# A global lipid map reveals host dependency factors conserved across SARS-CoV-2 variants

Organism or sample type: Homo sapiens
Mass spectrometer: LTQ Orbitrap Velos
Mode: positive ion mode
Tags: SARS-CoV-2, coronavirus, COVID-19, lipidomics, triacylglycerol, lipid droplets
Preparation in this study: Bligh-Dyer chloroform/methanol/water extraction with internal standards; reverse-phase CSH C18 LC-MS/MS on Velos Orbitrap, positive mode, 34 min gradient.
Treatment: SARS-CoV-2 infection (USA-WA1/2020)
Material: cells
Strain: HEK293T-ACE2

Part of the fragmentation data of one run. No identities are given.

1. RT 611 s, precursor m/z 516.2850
328.2553=999 346.2659=555 402.2922=502

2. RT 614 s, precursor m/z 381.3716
364.3350=999 363.3752=491 307.3000=166 265.2556=159 335.4144=133 323.0752=131 215.2156=130 321.2010=110 345.3038=109 292.2374=96 353.4362=68 193.1984=63 297.2269=63 253.1908=57

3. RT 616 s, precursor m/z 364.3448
272.2481=999 290.2227=782 346.3020=523 271.2474=216 254.2600=189 345.2672=162 289.2342=75 253.2496=66 270.1862=46

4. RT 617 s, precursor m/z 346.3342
272.1996=999 254.2758=330 328.3828=148 271.2746=136 135.0634=66 112.0948=47 253.2997=47 139.0578=46

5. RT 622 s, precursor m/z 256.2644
239.2156=999 238.3016=765 196.1011=490 221.2249=339 162.1137=283 203.1740=242 141.0993=124 197.1779=108 220.2771=99 224.2683=78 230.1691=75

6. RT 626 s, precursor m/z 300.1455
283.2963=999 282.2689=432 254.1818=230 241.0582=122 265.3098=116 198.9581=91 243.2529=79 272.3429=73 268.0841=64 162.1363=56 81.0490=53 281.2411=47 222.1423=41

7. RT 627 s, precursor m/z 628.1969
611.5426=999 514.3207=663 610.5085=611 415.2674=568 223.1737=326 569.1885=295 355.0536=256 570.3223=236 341.2100=226 568.1744=212 616.8734=207 358.8360=206 560.0983=187 550.6332=167

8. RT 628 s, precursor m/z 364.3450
272.3149=999 290.3224=527 346.3291=525 271.2799=199 345.3803=197 254.3134=184 253.2969=84 248.0764=62 246.9670=41

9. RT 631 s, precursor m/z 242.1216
242.1216=999 106.0653=12 174.1105=11 229.9379=10

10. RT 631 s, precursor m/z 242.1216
224.2770=999 225.1903=500 207.2204=324 182.1444=257 199.0356=149 200.1768=117 183.2369=108 185.9796=85 132.8698=84 184.2362=74 146.0438=59 111.1131=54 158.0343=53

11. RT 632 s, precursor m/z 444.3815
324.3557=999 403.1205=975 384.0017=627 325.3610=623 427.2915=507 176.9384=456 386.2083=298 385.1614=192 409.0425=119 371.1977=109 426.1656=100 425.4189=83 365.3138=81 408.2133=80

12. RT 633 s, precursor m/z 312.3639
294.1924=999 295.2635=925 276.2607=341 270.2310=216 250.2904=138 277.3292=131 252.2485=128 254.2082=101 175.9404=99 267.1779=99 280.2626=98 198.9034=87 179.9942=79 152.1695=75

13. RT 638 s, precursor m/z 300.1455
283.2962=999 282.3124=907 264.2749=322 225.1398=290 258.0692=229 257.2493=217 116.1319=201 272.0092=187 240.0930=120 152.1789=119 229.9526=112 151.1432=98 222.0454=96 243.2552=94

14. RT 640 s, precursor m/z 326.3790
326.3795=999 326.4279=21 326.4109=19

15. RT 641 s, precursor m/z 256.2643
196.0621=999 162.1325=624 239.1766=461 221.2583=346 213.0924=267 210.1763=219 172.1701=169 95.0285=164 215.0232=156 193.9823=111 170.1099=101 216.0524=99 82.0136=73 174.0732=62

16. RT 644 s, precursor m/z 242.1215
242.1215=999 140.0112=13 210.1375=10 172.0898=9 199.2221=9 195.0602=9

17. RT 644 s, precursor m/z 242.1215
225.1622=999 182.0758=580 224.1541=382 148.1336=273 88.0354=242 123.1671=165 214.1660=164 205.8833=141 164.1620=135 106.0752=91 201.0708=80 169.0960=45

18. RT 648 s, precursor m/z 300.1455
282.3173=999 283.2282=641 240.1338=267 160.0352=174 272.0358=130 241.0368=123 120.9530=120 208.1712=120 199.0319=116 222.9412=94 102.8835=78 122.9909=77 242.2124=74 247.2374=73

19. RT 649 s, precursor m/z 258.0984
258.0977=999 223.0207=14 240.2318=12 108.9054=12

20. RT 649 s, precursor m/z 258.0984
240.0270=999 216.1254=797 241.1206=662 198.0545=619 164.0494=444 215.1306=375 217.0323=303 231.1926=151 184.1285=148 196.0927=116 181.9809=70

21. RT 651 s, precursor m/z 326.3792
326.3794=999 326.3470=28 326.3078=13 326.3217=9

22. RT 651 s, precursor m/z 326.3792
308.2888=999 309.1915=720 183.1933=694 250.8677=326 165.1450=234 290.2428=228 268.2133=205 284.1900=197 206.2605=178 283.2580=170 266.2393=153 281.2398=152 303.9543=128 221.1658=123

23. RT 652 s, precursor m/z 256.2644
196.0875=999 238.1886=469 239.2643=200 162.1245=143 214.8858=117 196.9569=89 194.0399=67 82.1087=62 213.9910=45 211.1838=43

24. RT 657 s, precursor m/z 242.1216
242.1218=999 106.0658=20 199.8666=9

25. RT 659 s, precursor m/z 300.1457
282.1771=999 283.1567=989 244.1705=117 240.2759=106 199.0786=99 271.2590=98 241.1865=96 254.1239=87 243.2336=84 187.0716=69 128.1094=50 223.0302=49 284.2338=44 258.0743=44

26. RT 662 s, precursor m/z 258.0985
258.0975=999 226.0456=14 137.9442=13 147.9148=12 186.0556=12 195.0746=11

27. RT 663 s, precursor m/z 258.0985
240.2974=999 241.2167=756 217.0337=569 198.1026=564 164.0897=518 197.2000=495 199.0727=350 216.0290=304 199.9882=212 83.0869=154 228.0963=154 226.2844=130 123.0270=117 141.0282=80

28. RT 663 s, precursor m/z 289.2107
261.0974=999 253.1582=979 229.0984=736 231.1889=701 123.0981=610 155.1648=596 145.1545=576 232.1669=507 184.0907=500 247.2699=495 216.0079=491 248.0755=434 272.1989=408 257.0986=399

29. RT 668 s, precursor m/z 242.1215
242.1218=999 106.0662=17 161.0216=11 237.1872=8

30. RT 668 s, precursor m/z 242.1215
224.1933=999 225.2866=330 199.9607=185 168.1136=77 206.1224=62 184.1673=43 189.2347=41

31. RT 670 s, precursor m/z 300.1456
283.2530=999 282.3506=363 284.3037=148 258.0547=131 264.2721=99 175.1519=96 240.1281=95 241.1944=88 271.3392=80 253.7740=76 244.1654=75 265.2605=70 239.0348=60 200.0953=59

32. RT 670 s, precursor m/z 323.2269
305.2040=999 306.2198=532 235.1443=229 264.9374=156 287.2158=150 279.3006=127 282.0741=125 263.2284=114 207.1451=112 165.1663=110 109.0811=106 225.2617=96 266.1052=92 249.2458=84

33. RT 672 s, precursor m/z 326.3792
326.3793=999 97.0393=7

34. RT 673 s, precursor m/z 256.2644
238.1528=999 239.2428=893 195.9073=639 162.0379=540 196.9623=437 214.8973=247 88.0701=193 221.1733=179 141.1093=164 194.0802=128 158.1840=114 138.1066=102 193.2412=87 116.1518=80

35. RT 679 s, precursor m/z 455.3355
437.2307=999 395.2936=901 397.1308=614 318.9738=523 438.2677=408 423.3730=371 446.8109=321 381.2842=285 442.3970=271 327.2648=268 328.9081=262 352.2832=253 298.0957=186 399.4074=182

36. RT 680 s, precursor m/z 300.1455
283.1537=999 282.2574=589 265.1555=297 240.1602=271 271.1920=79 255.2196=71 189.1656=68 159.0556=67 257.1460=47 173.1010=46 125.1532=45 210.1927=44 239.2214=43

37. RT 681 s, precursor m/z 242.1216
242.1216=999 114.9817=9 184.0876=8 127.0402=8 203.0956=8 100.1022=8 186.2353=8 121.0887=8

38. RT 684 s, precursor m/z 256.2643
195.9763=999 238.2751=575 239.2508=387 111.1080=189 162.1225=188 144.0986=122 196.8790=105 114.0889=96 135.1216=87 87.8975=84 214.1613=72 194.1140=58 157.0148=57 210.9843=50

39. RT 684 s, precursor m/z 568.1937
551.4949=999 519.1218=556 509.8802=480 401.3378=472 549.3931=468 371.1484=461 432.1203=426 298.2366=335 550.8217=330 548.1074=289 424.0832=230 518.0235=226 353.3733=213 474.5673=212

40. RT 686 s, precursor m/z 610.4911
593.4719=999 311.2737=387 592.5369=116

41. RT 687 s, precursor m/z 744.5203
184.0223=999 727.6050=189 726.5947=156 664.6161=49 607.1136=48 646.4279=40

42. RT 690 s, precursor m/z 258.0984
258.0978=999 236.2957=13 214.9468=12 145.1270=12 230.1456=11 131.8844=11 97.9422=11 125.8691=11 97.1205=10

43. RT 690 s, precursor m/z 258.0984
239.8557=999 241.1490=916 197.9397=862 182.1696=418 164.1420=353 186.0463=259 217.0989=242 223.1147=237 127.1189=154 198.8315=113 200.1678=85 58.0622=80 230.1308=72 196.9038=55

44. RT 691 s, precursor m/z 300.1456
283.1678=999 282.3151=499 241.0672=184 225.1845=147 240.1081=130 188.1223=105 237.2628=91 166.1794=80 206.0231=78 272.2372=76 256.1576=75 239.2445=72 158.8644=69 165.0901=68

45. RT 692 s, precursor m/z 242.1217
242.1217=999 111.8814=8 139.9189=8 222.1729=8

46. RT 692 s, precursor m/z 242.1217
225.1788=999 207.2384=322 214.2551=269 199.9428=219 182.8459=167 171.0974=131 180.2097=130 200.9753=98 155.0225=92 151.1564=58 153.0502=51 206.0421=48

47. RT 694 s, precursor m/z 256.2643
196.0059=999 238.2253=740 239.2275=674 162.1134=512 197.0744=464 193.9494=200 213.9771=161 199.0871=106 200.1837=106 212.2196=103 181.0126=101 158.1302=101 234.2907=95 136.1277=74

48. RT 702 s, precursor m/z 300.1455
283.3461=999 240.0787=369 282.2812=357 257.0081=340 123.1395=264 243.2120=227 162.9782=133 225.2769=130 254.3168=111 264.3315=109 133.0204=106 137.1742=93 241.0957=92 176.1869=91

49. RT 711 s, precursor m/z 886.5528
750.5469=999 385.4099=747 854.6142=655 827.4533=616 867.9055=508 868.6545=505 828.3783=387 503.1014=382 222.1662=318 784.4620=299 873.6282=286 869.5228=282 697.3243=254 386.3343=130

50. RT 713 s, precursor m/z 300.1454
283.2250=999 282.3061=554 255.2631=162 258.2566=134 153.1812=110 187.1582=97 207.1136=93 110.9617=90 212.2188=73 224.2327=66 150.1005=65 240.9671=60 123.1477=58 265.2051=53

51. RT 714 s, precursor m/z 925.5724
907.5522=999 665.5958=987 541.2006=738 227.1493=628 522.8654=331 228.1760=221 255.1564=186 383.2892=146 912.6375=146 531.4385=137 854.7790=124 231.2295=108 906.3613=84 780.8683=84

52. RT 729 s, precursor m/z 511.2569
341.2375=999 397.2638=821 323.2267=807 359.2490=71 511.2601=45

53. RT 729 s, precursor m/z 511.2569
397.2050=999 417.2218=178 323.1936=175

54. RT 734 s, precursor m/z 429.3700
341.0786=999 369.0203=512 370.9888=450 342.0779=338 285.1069=335 411.4471=326 370.2186=302 384.9446=250 372.0684=242 357.9934=239 257.3221=200 165.0897=175 351.2640=173 268.1457=165

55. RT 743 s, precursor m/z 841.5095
505.2015=999 581.5530=974 823.7225=562 457.2874=392 807.8481=300 811.0215=240 782.9927=235 705.6684=218 335.1758=184 407.1674=161 832.0225=151 798.5797=150 787.5701=137 505.8782=129

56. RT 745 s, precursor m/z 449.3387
431.1944=999 391.0282=319 355.2642=290 412.6635=198 250.1886=189 280.2470=179 335.4071=171 385.4317=163 405.1092=136 350.0810=132 371.4587=131 396.3385=127 355.9564=123 432.3005=104

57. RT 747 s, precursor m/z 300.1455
283.2682=999 282.1358=320 241.1689=128 266.0344=122 242.2562=86 216.1886=82 218.0448=77 264.0403=77 198.9636=66 187.0193=61 222.1962=54 208.2424=50 225.2653=46

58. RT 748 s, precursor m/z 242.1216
242.1216=999 106.0649=14 129.9572=9 164.1272=9 134.9431=9

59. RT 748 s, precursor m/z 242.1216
224.2500=999 225.2696=986 196.1718=347 200.1463=323 182.1536=283 172.1736=48

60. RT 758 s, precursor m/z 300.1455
283.2877=999 240.1534=204 236.9137=120 185.0636=99 254.3113=97 272.2198=87 123.0850=68 215.2661=63 174.0865=57 258.1795=56 241.2724=41

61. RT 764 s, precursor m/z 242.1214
242.1214=999 207.2007=9 181.9214=8 127.9308=8 132.9278=8 208.9818=7

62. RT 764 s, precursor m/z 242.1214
225.1907=999 206.9178=364 164.9660=289 224.1548=231 181.9854=202 182.9063=88 145.0743=64 156.1548=62 214.1918=57 86.0516=56 196.0307=53 123.0162=50

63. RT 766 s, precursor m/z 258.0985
258.0974=999 139.0074=13 220.9008=12 109.0678=11

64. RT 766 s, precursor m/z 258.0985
198.0718=999 240.2347=971 241.1458=547 202.1615=374 111.0964=258 216.9973=226 230.2745=151 231.1680=143 196.1485=130 167.1752=77 211.9343=67 226.2524=67 200.1852=64 214.7710=60

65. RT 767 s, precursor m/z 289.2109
271.2426=999 272.1748=424 230.0595=303 231.0221=197 229.1791=177 253.2830=151 88.0334=111 119.1265=103 174.1469=84 150.1573=78 163.1147=75 174.9646=75 151.9048=67 181.2155=52

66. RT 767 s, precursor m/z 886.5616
626.5468=999 827.3949=739 840.5161=646 868.4498=359 749.8648=264 828.2625=246 678.3188=210 772.5001=210 510.0051=195 341.3774=190 326.1740=177 687.8954=168 703.6124=162 809.6179=156

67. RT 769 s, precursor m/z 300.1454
283.1620=999 282.2152=738 241.1423=346 254.1427=331 268.1967=224 183.1082=221 170.1743=123 181.1925=118 200.0390=117 190.0105=116 241.8941=114 188.0756=111 113.0249=104 125.1489=101

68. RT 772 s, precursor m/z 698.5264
184.0741=999 185.0779=257 186.0787=120

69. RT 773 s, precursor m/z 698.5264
184.0404=999 184.9899=403 639.3925=273 186.0026=158 680.5652=69 515.6144=43

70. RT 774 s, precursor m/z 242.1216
242.1215=999 218.0171=12 109.8849=8 228.8074=8 97.9309=8 108.9199=8 94.8800=7

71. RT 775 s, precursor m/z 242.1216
224.1682=999 182.1243=313 225.1379=280 183.1245=133 200.1004=118 139.0631=95 123.0934=71 200.8883=53

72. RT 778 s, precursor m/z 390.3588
373.3037=999 372.1910=537 355.3680=165 296.2366=125 331.0043=108 260.0439=88 361.9973=85 345.1333=77 284.1425=75 273.0654=73 349.0441=70 329.8479=70 110.0788=70 256.1585=69

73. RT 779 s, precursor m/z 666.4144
608.2699=999 610.4576=454 459.3078=294 517.4144=257 631.7314=147 529.9206=141 649.0996=133 647.9671=96 649.9651=96 423.2545=93 607.0449=68 603.1734=65 410.4310=63 552.0873=62

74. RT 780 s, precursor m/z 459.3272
403.2451=999 347.1927=119 295.2039=102 239.0937=64

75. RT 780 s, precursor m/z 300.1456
283.1721=999 243.1126=157 241.0490=138 264.1848=122 83.0415=110 240.0543=100 93.0088=76 263.0685=63 254.3035=59 242.0133=53 253.0626=46 257.3107=45 281.0309=45

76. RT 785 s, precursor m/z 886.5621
827.5223=999 800.4665=557 868.6097=531 703.5578=384 750.6243=253 758.6586=223 685.4595=144 759.5029=142 717.6550=118 801.3096=112 851.8223=103 718.4927=99 772.7595=99 682.5939=88

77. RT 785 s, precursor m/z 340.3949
340.3945=999 146.1652=8 132.1641=7 137.8521=7 228.1721=7 157.8442=7 257.0450=7 125.9787=7

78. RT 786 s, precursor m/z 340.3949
322.2389=999 323.1748=405 123.1113=265 85.1129=206 285.3112=206 280.2436=194 299.3116=150 267.1656=147 168.0489=140 259.2937=138 283.8344=124 308.9797=116 137.0565=116 98.9913=103

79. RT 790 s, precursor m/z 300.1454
283.1918=999 282.2000=831 243.2257=230 258.2221=213 265.2945=166 167.9673=101 202.1877=88 142.0117=75 240.9926=72 200.1137=66 240.1042=64 280.1315=57 167.1718=57 141.1270=55

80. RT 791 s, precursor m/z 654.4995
184.0740=999 185.0776=296 186.0785=166

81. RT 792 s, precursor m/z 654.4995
184.0116=999 184.9883=330 185.9933=147

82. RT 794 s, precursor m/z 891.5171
505.1948=999 507.2095=975 873.4880=183 407.2372=138 409.2227=103 489.2963=58 631.4952=53 487.2592=45

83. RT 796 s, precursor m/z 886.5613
750.5056=999 827.6815=488 626.6234=288 800.6227=270 741.5036=232 865.3031=228 826.9823=188 804.5659=187 719.5284=183 809.6006=180 868.5811=177 818.6737=164 703.7230=161 542.1306=136

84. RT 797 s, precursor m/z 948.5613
896.5479=999 529.6125=659 854.5375=616 812.4294=504 688.5113=491 833.7812=317 676.6637=240 796.5844=236 931.5476=235 359.2931=234 861.6283=227 482.2205=159 379.2811=136 675.3875=126

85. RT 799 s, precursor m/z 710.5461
651.5598=999 396.3516=650 607.4948=549 452.3126=473 631.7723=274 524.9451=210 652.9949=198 612.4592=193 575.2065=192 606.0956=183 183.9362=170 525.5495=160 621.1166=157 185.0867=129

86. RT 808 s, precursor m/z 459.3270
459.3270=999 366.4109=117 212.2378=33 367.4106=31 91.0540=27 403.2628=20 295.2043=18 194.1261=14 446.9554=12 326.6985=12 355.9882=12 415.5095=12 205.7822=11 255.7947=11

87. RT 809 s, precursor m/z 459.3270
403.2228=999 366.4144=662 295.2261=393 347.2771=359 239.0491=185 442.3701=87 404.3661=73 441.2826=62 121.0111=60 283.1734=60 191.8998=55 400.3458=55 385.3154=48 412.9616=48

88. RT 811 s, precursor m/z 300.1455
283.2377=999 282.2985=679 226.1339=337 281.1957=317 127.0357=262 240.2728=240 269.2108=201 238.1967=166 241.0403=163 172.1005=161 243.1008=151 199.0676=149 244.2454=142 128.0002=141

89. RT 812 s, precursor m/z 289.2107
271.2632=999 243.2513=272 253.3015=153 229.1151=121 163.0023=120 247.2069=110 135.1047=110 233.2516=103 153.1883=76 111.0953=73 99.0339=58 171.0729=57 123.9331=50 149.1373=50

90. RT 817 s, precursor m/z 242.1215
225.0028=999 224.1589=550 181.9966=294 152.0423=241 123.1510=188 189.0492=177 148.0692=166 147.1053=137 198.9211=120 121.0521=119 168.0075=78 166.0790=77 150.0004=64 143.9834=55

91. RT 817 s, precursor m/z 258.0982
258.0976=999 117.8527=13 180.1463=12 158.9765=12 127.8786=11
